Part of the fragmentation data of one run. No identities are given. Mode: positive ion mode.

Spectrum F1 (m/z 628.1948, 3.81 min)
223.063 (24), 266.999 (22), 281.051 (20), 341.017 (18), 355.069 (92), 371.100 (100), 429.088 (14), 445.120 (26), 593.155 (9), 628.191 (57)

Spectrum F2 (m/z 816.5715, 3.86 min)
184.073 (12), 185.074 (1), 676.447 (1), 716.484 (1), 798.564 (13), 816.571 (100)

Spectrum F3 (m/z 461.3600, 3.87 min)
125.056 (10), 153.055 (14), 217.121 (10), 235.131 (13), 236.932 (10), 383.332 (8), 401.234 (16), 417.334 (100), 419.352 (29), 443.367 (18)

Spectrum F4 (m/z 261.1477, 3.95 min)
98.978 (100), 99.980 (18), 140.002 (50), 140.044 (17), 141.004 (39), 158.993 (14), 159.034 (28), 160.031 (9), 160.041 (21), 201.062 (37)

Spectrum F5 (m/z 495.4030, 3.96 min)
139.073 (4), 301.148 (4), 371.325 (4), 413.265 (100), 413.291 (5), 435.229 (5), 445.352 (10), 459.361 (4), 477.361 (5), 477.394 (49)

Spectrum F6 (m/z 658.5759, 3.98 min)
83.086 (2), 100.113 (30), 317.177 (6), 414.272 (2), 473.288 (3), 595.418 (2), 597.423 (4), 598.417 (56), 641.495 (6), 658.569 (100)

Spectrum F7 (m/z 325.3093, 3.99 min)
57.071 (42), 88.113 (100), 153.130 (45), 208.169 (68), 220.957 (66), 223.107 (69), 238.156 (38), 269.243 (33), 280.098 (41), 283.177 (55)

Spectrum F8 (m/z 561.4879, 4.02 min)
171.152 (3), 307.265 (2), 333.274 (1), 399.371 (1), 449.357 (2), 449.375 (2), 462.404 (1), 543.464 (3), 543.493 (1), 561.488 (100)

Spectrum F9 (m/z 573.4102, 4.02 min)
59.062 (10), 100.113 (2), 295.232 (3), 301.204 (9), 413.260 (5), 529.232 (5), 573.414 (100)

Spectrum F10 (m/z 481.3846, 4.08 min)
88.114 (3), 153.054 (7), 154.056 (4), 257.000 (4), 309.230 (3), 322.241 (3), 413.266 (4), 421.359 (20), 463.369 (14), 481.381 (100)

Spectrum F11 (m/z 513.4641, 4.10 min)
59.070 (2), 100.113 (23), 155.070 (5), 218.194 (2), 430.206 (4), 478.394 (21), 496.388 (23), 513.468 (100)

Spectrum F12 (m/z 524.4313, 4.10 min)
153.055 (10), 184.078 (6), 279.197 (6), 293.217 (9), 321.247 (5), 349.276 (6), 419.351 (21), 461.366 (12), 479.372 (100), 524.430 (17)

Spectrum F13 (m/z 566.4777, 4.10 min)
88.113 (34), 147.118 (3), 259.244 (4), 293.210 (3), 307.233 (3), 369.351 (59), 419.349 (13), 461.364 (8), 479.375 (42), 566.470 (100)

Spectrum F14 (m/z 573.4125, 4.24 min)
59.063 (100), 111.094 (17), 295.241 (22), 415.279 (18), 513.306 (19), 513.321 (29), 520.472 (98), 529.223 (30), 538.247 (20), 556.484 (41)

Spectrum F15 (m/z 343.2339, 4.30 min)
88.116 (39), 100.112 (22), 105.034 (41), 162.946 (25), 163.076 (100), 256.150 (16), 256.158 (26), 283.154 (16), 284.174 (29), 326.172 (29)

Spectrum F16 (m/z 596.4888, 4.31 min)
100.112 (22), 419.348 (62), 461.376 (15), 515.485 (11), 543.469 (13), 543.490 (12), 561.488 (49), 578.490 (12), 579.495 (19), 596.487 (100)

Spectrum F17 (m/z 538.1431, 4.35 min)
207.033 (57), 223.065 (89), 265.019 (4), 281.051 (100), 297.086 (9), 299.061 (17), 415.042 (5), 503.116 (8), 521.115 (36), 538.147 (49)

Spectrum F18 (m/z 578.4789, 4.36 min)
100.113 (7), 417.370 (6), 419.354 (6), 443.354 (6), 461.363 (11), 479.374 (100), 525.466 (6), 543.475 (17), 561.487 (68), 578.483 (75)

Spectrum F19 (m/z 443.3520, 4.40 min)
59.062 (7), 177.054 (7), 179.070 (8), 257.002 (9), 305.281 (17), 339.004 (24), 339.044 (7), 383.008 (6), 425.349 (6), 443.349 (100)

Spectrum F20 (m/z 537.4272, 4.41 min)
59.064 (20), 102.123 (16), 103.132 (10), 281.051 (100), 282.061 (69), 376.290 (18), 429.383 (13), 436.315 (26), 438.347 (66), 442.124 (20)

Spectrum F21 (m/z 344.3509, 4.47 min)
98.986 (5), 152.059 (1), 174.990 (3), 215.024 (3), 251.001 (4), 251.043 (3), 327.009 (11), 327.079 (45), 327.204 (4), 344.351 (100)

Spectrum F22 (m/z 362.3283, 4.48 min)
100.114 (2), 241.992 (10), 257.035 (5), 263.154 (2), 279.176 (15), 279.214 (4), 302.044 (1), 362.330 (100)

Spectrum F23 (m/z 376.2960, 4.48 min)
88.113 (2), 201.144 (4), 256.954 (10), 293.190 (11), 316.033 (9), 332.195 (9), 341.313 (2), 376.296 (100)

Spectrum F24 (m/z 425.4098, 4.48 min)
88.077 (66), 88.112 (100), 240.153 (3), 253.146 (2), 338.204 (2), 366.202 (2), 425.411 (29)

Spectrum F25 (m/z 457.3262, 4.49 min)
155.031 (3), 397.278 (11), 440.269 (3), 457.331 (100)

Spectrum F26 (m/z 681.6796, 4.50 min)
100.117 (2), 344.350 (100), 621.419 (10), 664.447 (3), 681.689 (37)

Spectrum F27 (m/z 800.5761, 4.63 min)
184.074 (13), 185.079 (1), 641.520 (3), 764.527 (1), 782.567 (54), 800.571 (100)

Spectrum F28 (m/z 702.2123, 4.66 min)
223.064 (15), 266.999 (12), 281.051 (18), 341.018 (30), 355.070 (66), 371.102 (61), 429.087 (50), 445.120 (42), 667.178 (14), 702.214 (100)

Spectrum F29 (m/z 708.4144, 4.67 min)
88.077 (2), 88.113 (13), 621.309 (3), 708.410 (100)

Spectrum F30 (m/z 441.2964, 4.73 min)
100.111 (2), 172.942 (1), 216.928 (2), 383.317 (15), 441.293 (100)

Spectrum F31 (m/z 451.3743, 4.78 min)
59.073 (38), 100.115 (99), 102.129 (50), 165.091 (21), 268.975 (81), 391.198 (33), 391.283 (65), 392.245 (33), 409.219 (100), 451.374 (35)

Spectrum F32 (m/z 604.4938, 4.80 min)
100.116 (14), 214.153 (11), 445.371 (13), 463.422 (16), 527.343 (11), 544.360 (10), 586.419 (10), 586.526 (18), 587.516 (26), 604.496 (100)

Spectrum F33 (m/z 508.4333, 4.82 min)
88.077 (5), 88.111 (3), 100.111 (8), 118.125 (2), 143.156 (2), 379.161 (13), 445.366 (2), 490.456 (6), 491.297 (2), 508.431 (100)

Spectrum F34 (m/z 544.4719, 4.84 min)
83.089 (4), 100.113 (44), 236.032 (4), 461.227 (8), 484.114 (4), 485.359 (11), 509.340 (23), 511.364 (4), 527.345 (22), 544.474 (100)

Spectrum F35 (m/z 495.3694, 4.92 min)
125.057 (4), 125.062 (18), 153.053 (17), 169.051 (6), 363.333 (2), 413.271 (29), 417.346 (5), 419.355 (100), 495.365 (69)

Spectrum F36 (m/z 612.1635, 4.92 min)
207.028 (16), 223.070 (13), 267.005 (23), 281.050 (100), 355.071 (72), 357.061 (27), 371.109 (38), 400.975 (17), 487.069 (50), 612.158 (91)

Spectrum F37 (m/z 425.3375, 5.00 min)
100.114 (4), 101.106 (5), 225.122 (4), 240.156 (4), 305.069 (5), 324.146 (5), 326.291 (21), 327.287 (5), 407.384 (7), 425.336 (100)

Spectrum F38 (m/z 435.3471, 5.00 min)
88.115 (13), 223.150 (21), 334.182 (15), 352.188 (33), 352.216 (31), 375.324 (22), 393.241 (16), 417.332 (28), 417.342 (19), 435.352 (100)

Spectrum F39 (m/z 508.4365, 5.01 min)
59.064 (4), 100.113 (13), 118.090 (11), 123.080 (3), 435.241 (5), 445.355 (11), 448.213 (11), 463.371 (8), 463.392 (3), 508.441 (100)

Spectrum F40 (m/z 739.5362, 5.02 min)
184.071 (7), 556.475 (8), 616.391 (7), 616.415 (14), 639.430 (7), 680.468 (23), 681.552 (8), 697.522 (27), 719.506 (10), 739.533 (100)

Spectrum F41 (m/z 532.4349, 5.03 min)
83.089 (5), 100.115 (20), 403.227 (10), 473.273 (2), 515.333 (16), 515.358 (22), 532.435 (100)

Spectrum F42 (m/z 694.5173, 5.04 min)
184.075 (1), 236.235 (1), 407.245 (1), 448.786 (3), 474.467 (9), 492.479 (9), 579.530 (12), 654.424 (2), 664.979 (9), 694.515 (100)

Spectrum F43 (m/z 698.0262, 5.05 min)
146.983 (2), 474.462 (2), 492.471 (2), 514.459 (73), 515.463 (15), 638.453 (100), 639.459 (24), 698.027 (8)

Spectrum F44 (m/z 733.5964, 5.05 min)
184.073 (31), 675.543 (100), 733.596 (15)

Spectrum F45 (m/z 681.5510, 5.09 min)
468.466 (1), 474.460 (2), 492.473 (2), 498.488 (17), 622.480 (31), 664.467 (1), 681.551 (100)

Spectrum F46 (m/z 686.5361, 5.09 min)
184.073 (49), 492.480 (14), 497.373 (4), 514.460 (42), 638.457 (77), 656.983 (9), 657.527 (4), 673.371 (3), 675.542 (100), 676.535 (4)

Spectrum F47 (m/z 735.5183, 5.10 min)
184.073 (26), 185.077 (8), 617.172 (16), 638.457 (10), 676.526 (6), 676.553 (13), 677.547 (100), 697.520 (22), 705.499 (11), 735.523 (52)

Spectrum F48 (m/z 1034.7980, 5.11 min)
514.459 (6), 638.453 (14), 675.550 (5), 697.526 (100), 698.536 (6), 1034.791 (61)

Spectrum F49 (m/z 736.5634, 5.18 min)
184.074 (19), 678.507 (100), 736.559 (27)

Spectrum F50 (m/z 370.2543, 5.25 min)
100.116 (9), 104.107 (3), 118.922 (3), 135.927 (1), 162.945 (36), 262.249 (11), 361.254 (25), 361.271 (9), 370.256 (100)

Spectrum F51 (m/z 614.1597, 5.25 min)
223.062 (20), 281.049 (43), 282.049 (20), 283.052 (33), 297.081 (21), 299.081 (31), 355.070 (28), 357.074 (39), 597.135 (37), 614.163 (100)

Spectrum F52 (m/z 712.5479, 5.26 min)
184.073 (40), 518.483 (3), 540.474 (15), 653.462 (4), 664.463 (32), 701.558 (100), 702.583 (3), 710.268 (3), 712.540 (77)

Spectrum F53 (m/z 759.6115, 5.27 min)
184.073 (28), 701.559 (100)

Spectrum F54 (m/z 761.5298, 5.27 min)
184.074 (28), 185.077 (9), 540.477 (5), 664.479 (7), 701.991 (5), 702.562 (27), 703.565 (100), 723.535 (20), 731.524 (11), 761.540 (39)

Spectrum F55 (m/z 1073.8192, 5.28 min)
540.477 (5), 664.458 (13), 723.539 (100), 724.534 (4), 724.555 (2), 1073.813 (73)

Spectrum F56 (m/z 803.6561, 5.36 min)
184.074 (28), 185.078 (1), 413.264 (4), 620.476 (2), 704.524 (10), 743.469 (1), 744.454 (3), 745.569 (1), 772.526 (1), 803.664 (100)

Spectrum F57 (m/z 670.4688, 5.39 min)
119.086 (25), 267.265 (17), 413.326 (17), 515.356 (15), 515.373 (19), 515.396 (7), 533.380 (41), 653.416 (35), 653.448 (100), 670.463 (75)

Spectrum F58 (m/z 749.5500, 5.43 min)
184.073 (4), 185.075 (1), 566.489 (16), 652.461 (1), 690.484 (23), 690.564 (2), 691.564 (14), 711.537 (3), 719.522 (2), 749.554 (100)

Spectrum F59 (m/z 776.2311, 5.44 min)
266.999 (7), 281.051 (22), 341.018 (19), 355.071 (45), 371.102 (48), 429.089 (24), 445.120 (27), 503.107 (17), 741.192 (19), 776.232 (100)

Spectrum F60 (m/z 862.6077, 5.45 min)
184.073 (12), 602.524 (7), 775.562 (3), 802.517 (2), 804.548 (100), 862.598 (25)

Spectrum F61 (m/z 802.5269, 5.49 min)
146.981 (1), 184.073 (2), 562.290 (1), 597.475 (2), 619.467 (11), 619.516 (1), 742.480 (1), 743.464 (13), 784.574 (1), 802.535 (100)

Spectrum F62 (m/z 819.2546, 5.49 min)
59.063 (9), 184.074 (1), 593.457 (1), 616.165 (1), 616.189 (8), 732.556 (1), 789.016 (2), 819.260 (100)

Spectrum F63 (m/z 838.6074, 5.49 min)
184.073 (11), 780.552 (100), 838.608 (27)

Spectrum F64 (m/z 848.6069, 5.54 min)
184.073 (39), 250.252 (22), 488.487 (15), 506.492 (100), 665.506 (54), 730.544 (19), 761.445 (33), 788.488 (20), 789.501 (75), 830.599 (84)

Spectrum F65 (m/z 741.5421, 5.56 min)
146.981 (1), 184.073 (4), 502.328 (1), 558.487 (14), 569.458 (2), 682.479 (25), 693.452 (2), 730.540 (15), 741.551 (100)

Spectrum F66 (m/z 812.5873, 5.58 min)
184.074 (16), 576.506 (2), 626.523 (2), 627.528 (9), 752.524 (5), 754.539 (100), 812.593 (36)

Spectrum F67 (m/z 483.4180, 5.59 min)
59.064 (19), 100.113 (2), 133.085 (2), 270.284 (10), 483.419 (100)

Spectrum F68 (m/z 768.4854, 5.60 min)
162.952 (2), 184.073 (16), 279.088 (1), 310.309 (1), 547.473 (1), 627.546 (1), 650.140 (1), 709.419 (17), 750.552 (1), 768.496 (100)

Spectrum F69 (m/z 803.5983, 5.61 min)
184.073 (28), 219.174 (14), 220.178 (9), 413.270 (5), 598.493 (11), 619.471 (14), 620.472 (91), 730.539 (6), 743.466 (10), 744.462 (100)

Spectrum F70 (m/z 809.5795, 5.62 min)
184.074 (11), 185.078 (2), 538.343 (1), 575.503 (12), 579.529 (2), 650.444 (2), 651.443 (4), 667.425 (1), 792.505 (2), 809.575 (100)

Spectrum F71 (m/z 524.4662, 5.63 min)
83.090 (6), 100.114 (53), 100.137 (3), 104.107 (4), 184.069 (8), 184.083 (7), 279.229 (1), 451.220 (3), 506.353 (4), 524.466 (100)

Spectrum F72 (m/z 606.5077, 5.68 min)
100.112 (3), 177.092 (6), 191.141 (3), 373.309 (3), 405.382 (3), 429.374 (49), 489.395 (100), 528.474 (3), 546.484 (6), 606.510 (14)

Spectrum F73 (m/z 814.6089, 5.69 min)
184.073 (13), 756.551 (100), 814.602 (19)

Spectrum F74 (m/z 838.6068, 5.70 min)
184.074 (12), 578.521 (5), 780.554 (100), 838.597 (25)

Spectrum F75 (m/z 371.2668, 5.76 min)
118.921 (8), 136.932 (3), 162.947 (26), 184.071 (3), 222.007 (1), 222.024 (7), 247.242 (3), 264.270 (16), 362.263 (36), 371.266 (100)

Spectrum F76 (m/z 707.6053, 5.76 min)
125.001 (4), 184.074 (100), 185.077 (61), 186.078 (73), 187.081 (21), 188.084 (4), 689.573 (7)

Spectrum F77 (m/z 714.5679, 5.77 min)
184.074 (33), 520.501 (2), 542.491 (23), 573.491 (7), 666.482 (39), 703.573 (100), 704.584 (6)

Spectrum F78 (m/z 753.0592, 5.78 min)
184.075 (41), 542.489 (9), 619.458 (4), 666.489 (28), 703.571 (51), 704.576 (8), 725.559 (100), 743.425 (7), 743.454 (10), 753.054 (18)

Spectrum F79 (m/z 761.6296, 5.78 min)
184.074 (26), 703.574 (100), 761.622 (18)

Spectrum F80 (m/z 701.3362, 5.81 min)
184.073 (100), 683.569 (7)

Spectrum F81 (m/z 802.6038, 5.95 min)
184.073 (40), 597.487 (3), 603.537 (4), 619.469 (42), 743.461 (45), 744.553 (100), 759.031 (3)

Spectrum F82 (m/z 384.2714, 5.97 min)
118.922 (6), 162.946 (31), 184.074 (4), 222.019 (12), 253.164 (4), 262.254 (12), 263.234 (3), 264.270 (3), 375.266 (32), 384.274 (100)

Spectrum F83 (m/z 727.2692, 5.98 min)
542.483 (12), 544.502 (75), 585.480 (26), 586.488 (11), 666.492 (16), 667.488 (25), 668.494 (100), 668.517 (32), 725.261 (35), 725.590 (11)

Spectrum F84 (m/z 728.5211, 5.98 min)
146.982 (2), 184.075 (4), 523.471 (4), 544.501 (1), 545.456 (7), 545.507 (3), 669.451 (11), 669.500 (10), 726.207 (1), 728.529 (100)

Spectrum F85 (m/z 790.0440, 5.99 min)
184.073 (23), 604.524 (20), 627.548 (7), 645.491 (13), 649.512 (7), 692.521 (10), 731.593 (23), 732.553 (100), 751.570 (28), 790.041 (31)

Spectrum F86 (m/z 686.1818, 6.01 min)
207.032 (6), 223.064 (13), 266.997 (13), 281.051 (28), 297.083 (15), 355.069 (100), 371.102 (68), 429.084 (11), 669.151 (5), 686.179 (100)

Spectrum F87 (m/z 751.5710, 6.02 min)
184.072 (1), 476.309 (2), 478.330 (1), 546.505 (1), 549.480 (1), 568.507 (14), 692.499 (20), 751.566 (100)

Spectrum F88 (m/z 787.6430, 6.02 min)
184.073 (100), 185.077 (15), 478.317 (6), 604.464 (5), 623.504 (7), 646.476 (17), 727.572 (18), 728.465 (20), 729.588 (73), 732.521 (5)

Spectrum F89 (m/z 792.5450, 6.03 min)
184.074 (13), 603.536 (47), 609.485 (5), 651.527 (4), 733.475 (5), 733.564 (5), 734.560 (36), 754.534 (4), 775.554 (5), 792.548 (100)

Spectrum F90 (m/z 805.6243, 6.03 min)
184.073 (33), 621.490 (3), 622.486 (7), 732.544 (2), 745.494 (1), 746.479 (8), 769.470 (1), 782.568 (8), 803.990 (1), 805.620 (100)

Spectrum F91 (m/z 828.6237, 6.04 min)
146.982 (3), 623.503 (10), 645.484 (88), 769.477 (100), 825.904 (3)

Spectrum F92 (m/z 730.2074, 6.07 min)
125.001 (3), 184.073 (100), 185.077 (7), 712.580 (3), 727.574 (3)

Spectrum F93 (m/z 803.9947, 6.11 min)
86.099 (4), 125.000 (3), 184.074 (100), 185.076 (14), 621.485 (28), 745.472 (36), 758.579 (3), 782.566 (79), 783.572 (71), 784.579 (25)

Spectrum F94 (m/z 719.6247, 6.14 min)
125.000 (3), 184.074 (100), 185.077 (34), 186.078 (14), 701.588 (4), 717.310 (2)

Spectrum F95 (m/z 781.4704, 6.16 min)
184.074 (100), 576.520 (8), 597.490 (12), 598.492 (34), 621.489 (8), 721.480 (9), 722.485 (29), 745.497 (11), 758.570 (61), 760.568 (6)

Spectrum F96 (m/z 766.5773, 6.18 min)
184.073 (24), 623.503 (3), 624.506 (4), 625.512 (38), 758.569 (56), 766.570 (100)

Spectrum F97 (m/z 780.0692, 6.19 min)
184.073 (57), 185.077 (6), 575.505 (5), 597.485 (18), 721.481 (26), 758.569 (70), 759.571 (100), 760.575 (44)

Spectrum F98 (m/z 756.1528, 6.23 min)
86.099 (3), 124.999 (4), 184.073 (100), 185.074 (6), 753.580 (3)

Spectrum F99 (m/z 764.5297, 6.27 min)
579.535 (100), 623.503 (68), 764.534 (95)

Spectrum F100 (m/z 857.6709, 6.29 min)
184.073 (11), 758.566 (100), 784.587 (6), 797.513 (2), 808.585 (3)

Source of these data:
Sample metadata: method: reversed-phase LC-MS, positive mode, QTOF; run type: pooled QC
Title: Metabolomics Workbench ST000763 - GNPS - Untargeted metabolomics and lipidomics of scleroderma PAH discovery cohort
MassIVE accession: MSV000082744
